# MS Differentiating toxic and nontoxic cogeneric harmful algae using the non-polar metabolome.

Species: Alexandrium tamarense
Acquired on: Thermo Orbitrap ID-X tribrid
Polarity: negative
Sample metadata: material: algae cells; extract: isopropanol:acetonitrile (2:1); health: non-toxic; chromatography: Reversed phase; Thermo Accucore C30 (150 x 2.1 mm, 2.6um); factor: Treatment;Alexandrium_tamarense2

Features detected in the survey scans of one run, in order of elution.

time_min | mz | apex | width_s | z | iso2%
2.78 | 695.510 | 2.2e5 | 3 | - | -
2.78 | 835.467 | 2.1e5 | 5 | 1 | 59
2.78 | 866.470 | 1.9e5 | 3 | - | -
2.78 | 1532.929 | 1.8e5 | 3 | - | -
2.78 | 685.490 | 1.6e5 | 4 | - | -
2.78 | 700.427 | 1.0e5 | 3 | - | -
2.78 | 1531.926 | 1.0e5 | 3 | - | -
2.79 | 682.526 | 6.2e5 | 6 | 1 | -
2.79 | 710.485 | 5.7e5 | 4 | 1 | -
2.79 | 457.402 | 4.3e5 | 3 | - | -
2.79 | 858.574 | 3.6e5 | 7 | 1 | -
2.79 | 824.462 | 2.3e5 | 3 | - | -
2.79 | 735.436 | 2.1e5 | 3 | 1 | -
2.79 | 783.436 | 1.9e5 | 3 | - | -
2.79 | 694.490 | 1.7e5 | 6 | 1 | 71
2.79 | 923.447 | 1.6e5 | 4 | 1 | -
2.79 | 672.497 | 1.4e5 | 4 | - | -
2.79 | 991.520 | 1.2e5 | 4 | 1 | -
2.79 | 1722.006 | 1.1e5 | 3 | 1 | -
2.80 | 620.489 | 1.6e5 | 6 | - | -
2.80 | 1013.548 | 1.6e5 | 3 | 1 | -
2.81 | 480.370 | 6.5e5 | 4 | 1 | -
2.81 | 656.466 | 4.5e5 | 4 | 1 | 36
2.81 | 451.380 | 2.7e5 | 10 | 1 | -
2.81 | 1069.536 | 2.7e5 | 4 | 1 | -
2.81 | 693.494 | 1.6e5 | 12 | - | -
2.81 | 796.504 | 1.3e5 | 5 | - | -
2.81 | 822.556 | 1.0e5 | 7 | - | -
2.81 | 894.541 | 9.8e4 | 2 | - | -
2.82 | 657.412 | 5.5e5 | 4 | 1 | -
2.82 | 561.416 | 3.4e5 | 4 | 1 | -
2.82 | 683.485 | 1.9e5 | 4 | - | -
2.82 | 649.468 | 1.9e5 | 5 | - | -
2.82 | 702.480 | 1.6e5 | 3 | - | -
2.82 | 795.542 | 1.5e5 | 3 | - | -
2.82 | 850.549 | 1.4e5 | 2 | - | -
2.82 | 690.467 | 1.3e5 | 7 | - | -
2.82 | 794.452 | 1.2e5 | 3 | - | -
2.82 | 761.498 | 1.2e5 | 2 | - | -
2.82 | 892.661 | 1.1e5 | 2 | - | -
2.82 | 851.441 | 1.1e5 | 3 | - | -
2.82 | 610.513 | 1.1e5 | 3 | - | -
2.82 | 323.013 | 9.9e4 | 6 | - | -
2.82 | 487.020 | 9.9e4 | 10 | - | -
2.82 | 469.030 | 9.7e4 | 5 | - | -
2.82 | 734.483 | 5.4e5 | 3 | 1 | -
2.82 | 541.412 | 4.8e5 | 4 | 1 | -
2.82 | 637.432 | 4.6e5 | 4 | 1 | -
2.82 | 855.595 | 2.5e5 | 4 | - | -
2.82 | 639.484 | 2.3e5 | 4 | - | -
2.82 | 667.422 | 1.7e5 | 2 | - | -
2.82 | 744.454 | 1.3e5 | 3 | - | -
2.82 | 749.486 | 1.3e5 | 12 | - | -
2.82 | 435.327 | 1.2e5 | 3 | - | -
2.82 | 970.666 | 1.1e5 | 3 | - | -
2.82 | 853.543 | 1.0e5 | 3 | - | -
2.83 | 881.575 | 5.4e5 | 6 | 1 | -
2.83 | 862.548 | 3.5e5 | 3 | 1 | -
2.83 | 715.418 | 3.0e5 | 4 | 1 | -
2.83 | 1771.034 | 2.2e5 | 3 | - | -
2.83 | 733.490 | 1.8e5 | 5 | - | -
2.83 | 869.468 | 1.8e5 | 2 | - | -
2.83 | 713.464 | 1.7e5 | 7 | - | -
2.83 | 1579.946 | 1.7e5 | 4 | - | -
2.83 | 521.459 | 1.6e5 | 12 | - | -
2.83 | 1269.769 | 1.5e5 | 4 | 1 | -
2.83 | 727.500 | 1.2e5 | 5 | - | -
2.83 | 345.104 | 1.2e5 | 4 | - | -
2.83 | 524.478 | 9.8e4 | 2 | - | -
2.84 | 967.666 | 5.9e5 | 4 | 1 | 22
2.84 | 825.471 | 3.0e5 | 6 | - | -
2.84 | 650.464 | 2.0e5 | 2 | - | -
2.84 | 993.682 | 1.4e5 | 2 | - | -
2.84 | 621.437 | 1.2e5 | 4 | - | -
2.84 | 665.499 | 1.1e5 | 3 | - | -
2.85 | 931.689 | 4.3e5 | 5 | 1 | -
2.85 | 756.527 | 2.9e5 | 3 | - | -
2.85 | 1726.035 | 2.8e5 | 3 | 1 | 69
2.85 | 727.455 | 1.7e5 | 4 | - | -
2.85 | 1020.554 | 1.6e5 | 4 | - | -
2.85 | 711.505 | 1.2e5 | 6 | - | -
2.85 | 673.468 | 1.0e5 | 3 | - | -
2.85 | 820.475 | 1.0e5 | 2 | - | -
2.86 | 1117.542 | 4.1e5 | 5 | 1 | -
2.86 | 868.486 | 2.6e5 | 6 | 1 | -
2.86 | 869.611 | 9.7e4 | 3 | - | -
2.87 | 861.483 | 4.2e5 | 4 | 1 | -
2.87 | 1916.124 | 4.2e5 | 4 | 1 | 79
2.87 | 767.475 | 4.0e5 | 4 | 1 | -
2.87 | 957.559 | 3.9e5 | 5 | 1 | -
2.87 | 590.445 | 3.6e5 | 3 | 1 | -
2.87 | 788.486 | 1.8e5 | 3 | - | -
2.87 | 913.474 | 1.5e5 | 4 | - | -
2.87 | 1491.918 | 1.4e5 | 3 | - | -
2.87 | 678.443 | 1.0e5 | 5 | - | -
2.87 | 659.453 | 1.0e5 | 4 | - | -
2.88 | 563.431 | 6.4e5 | 4 | 1 | -
2.88 | 839.564 | 4.9e5 | 4 | 1 | -
2.88 | 173.436 | 4.5e5 | 6 | - | -
2.88 | 731.474 | 1.6e5 | 6 | - | -
